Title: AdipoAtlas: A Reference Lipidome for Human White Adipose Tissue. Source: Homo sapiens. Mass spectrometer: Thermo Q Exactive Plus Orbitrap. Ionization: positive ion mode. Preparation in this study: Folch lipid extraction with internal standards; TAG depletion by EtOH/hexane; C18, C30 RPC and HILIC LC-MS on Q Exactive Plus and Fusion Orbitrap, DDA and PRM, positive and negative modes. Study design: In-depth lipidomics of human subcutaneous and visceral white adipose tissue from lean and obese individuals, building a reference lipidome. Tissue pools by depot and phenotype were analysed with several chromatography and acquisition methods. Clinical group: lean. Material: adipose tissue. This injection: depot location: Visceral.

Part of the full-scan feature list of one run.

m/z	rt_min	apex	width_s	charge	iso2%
269.175	0.69	1.4e6	8	-	-
166.052	0.69	1.4e6	7	-	-
296.259	0.69	1.4e6	9	-	-
193.122	0.69	1.3e6	7	-	-
366.285	0.69	1.3e6	7	-	-
175.148	0.69	1.2e6	11	-	-
197.154	0.69	1.2e6	7	-	-
317.269	0.69	1.2e6	4	-	-
191.180	0.69	2.4e6	7	-	-
510.364	0.69	2.3e6	9	-	-
245.111	0.69	2.2e6	10	-	-
271.063	0.69	2.0e6	9	-	-
395.356	0.69	2.0e6	10	-	-
155.047	0.69	2.0e6	8	-	-
252.217	0.69	1.8e6	9	-	-
364.342	0.69	1.8e6	9	-	-
521.468	0.69	1.6e6	11	-	-
177.055	0.69	1.6e6	6	-	-
200.128	0.69	1.6e6	5	-	-
213.149	0.69	1.6e6	7	-	-
180.059	0.69	1.5e6	12	-	-
237.149	0.69	1.5e6	7	-	-
305.168	0.69	1.4e6	9	-	-
193.107	0.69	1.4e6	7	-	-
256.264	0.69	1.4e6	10	-	-
200.201	0.69	1.1e6	8	-	-
309.227	0.69	1.1e6	10	-	-
312.165	0.69	1.1e6	4	-	-
278.269	0.69	9.9e5	4	-	-
429.393	0.69	9.6e5	4	-	-
268.139	0.70	1.4e6	7	-	-
331.217	0.70	1.2e6	7	-	-
566.390	0.70	1.1e6	9	-	-
322.259	0.70	1.1e6	6	-	-
225.160	0.70	1.1e6	7	-	-
385.292	0.70	1.0e6	5	-	-
363.311	0.71	2.4e6	9	-	-
172.141	0.71	2.3e6	8	-	-
237.133	0.71	2.1e6	9	-	-
201.073	0.71	1.8e6	6	-	-
221.074	0.71	1.5e6	12	-	-
332.280	0.71	1.1e6	3	-	-
441.788	0.73	1.4e6	5	-	-
410.311	0.73	9.0e5	4	-	-
335.279	0.74	2.2e6	10	-	-
349.295	0.74	2.0e6	10	-	-
306.243	0.74	1.7e6	11	-	-
225.189	0.74	1.5e6	8	-	-
296.243	0.74	1.2e6	7	-	-
467.378	0.74	1.2e6	10	-	-
200.165	0.74	1.2e6	5	-	-
538.432	0.75	2.5e6	4	-	-
510.437	0.75	1.9e6	10	-	-
443.334	0.75	1.5e6	9	-	-
209.074	0.75	1.1e6	5	-	-
273.131	0.75	1.1e6	6	-	-
264.269	0.75	1.1e6	4	-	-
300.199	0.75	1.1e6	5	-	-
466.410	0.75	1.0e6	5	-	-
244.206	0.75	1.0e6	5	-	-
217.162	0.75	9.7e5	6	-	-
454.338	0.75	9.3e5	5	-	-
310.274	0.76	2.2e6	6	-	-
598.489	0.76	1.9e6	15	1	-
254.160	0.76	1.7e6	10	-	-
224.121	0.76	1.5e6	8	-	-
487.361	0.76	1.4e6	4	-	-
415.303	0.76	1.2e6	5	-	-
598.416	0.76	1.1e6	5	-	-
250.178	0.76	1.1e6	6	-	-
401.287	0.76	1.1e6	3	-	-
342.300	0.76	9.3e5	8	-	-
362.226	0.76	8.5e5	4	-	-
583.378	0.76	8.3e5	3	-	-
184.170	0.76	7.8e5	5	-	-
272.258	0.76	7.3e5	3	-	-
190.126	0.76	7.3e5	5	-	-
554.463	0.76	2.2e6	7	1	-
215.126	0.76	1.7e6	5	-	-
171.149	0.76	1.4e6	9	-	-
429.319	0.76	1.4e6	8	-	-
298.186	0.76	1.3e6	9	-	-
567.282	0.76	1.3e6	3	-	-
193.097	0.76	1.2e6	6	-	-
253.128	0.76	9.3e5	6	-	-
268.212	0.76	8.9e5	4	-	-
356.192	0.76	8.2e5	5	-	-
608.474	0.76	7.6e5	4	-	-
642.443	0.76	7.1e5	5	-	-
330.300	0.77	2.4e6	6	1	-
226.165	0.77	2.0e6	9	-	-
582.458	0.77	2.0e6	5	-	-
642.515	0.77	1.7e6	7	-	-
273.167	0.77	1.5e6	7	-	-
459.329	0.77	1.3e6	6	-	-
216.113	0.77	1.2e6	7	-	-
186.113	0.77	1.1e6	8	-	-
390.221	0.77	1.0e6	9	-	-
195.088	0.77	9.9e5	5	-	-
473.345	0.77	9.2e5	4	-	-
